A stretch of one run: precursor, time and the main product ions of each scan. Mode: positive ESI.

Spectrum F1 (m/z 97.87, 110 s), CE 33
> 70 %	97.94
≤ 10 %	68.90 69.96

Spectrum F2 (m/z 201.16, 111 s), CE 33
> 70 %	184.01
10–30 %	183.29
≤ 10 %	167.86 168.91

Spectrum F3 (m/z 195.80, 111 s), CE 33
> 70 %	163.92
10–30 %	163.09
≤ 10 %	176.98 178.12 178.97 181.69

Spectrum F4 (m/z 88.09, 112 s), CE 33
> 70 %	87.97
≤ 10 %	70.92

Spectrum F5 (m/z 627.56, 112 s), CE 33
> 70 %	219.15 544.47 570.40
10–30 %	188.15 211.26 545.39 571.51 584.46 596.52
≤ 10 %	220.28 285.12 391.43 465.40 609.41

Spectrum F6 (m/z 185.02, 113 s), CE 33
> 70 %	134.06
10–30 %	167.05
≤ 10 %	109.91 166.16 168.11

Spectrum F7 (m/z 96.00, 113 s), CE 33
> 70 %	94.93 95.97

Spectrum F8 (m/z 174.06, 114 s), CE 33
> 70 %	128.09
30–70 %	127.10
10–30 %	126.11
≤ 10 %	155.99 156.96

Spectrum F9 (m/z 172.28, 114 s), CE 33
> 70 %	125.97 127.03
10–30 %	125.00
≤ 10 %	124.05 153.97 154.90 156.07

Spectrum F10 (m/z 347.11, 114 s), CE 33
> 70 %	173.09 174.03
≤ 10 %	127.08 127.97 172.11 175.19

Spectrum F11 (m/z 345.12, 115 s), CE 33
> 70 %	172.17 173.14
30–70 %	171.20 174.16
≤ 10 %	124.94 126.07 126.99 127.99

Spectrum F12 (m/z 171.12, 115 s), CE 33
> 70 %	125.06
30–70 %	124.23 126.09
≤ 10 %	123.21 153.07 154.07 155.13

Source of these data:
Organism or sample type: Nicotiana tabacum
Sample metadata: material: leaf; strain: White Burley; method: LC-MS positive ion mode, Thermo LTQ
Study: M-CMV infected Nicotiana tabacum
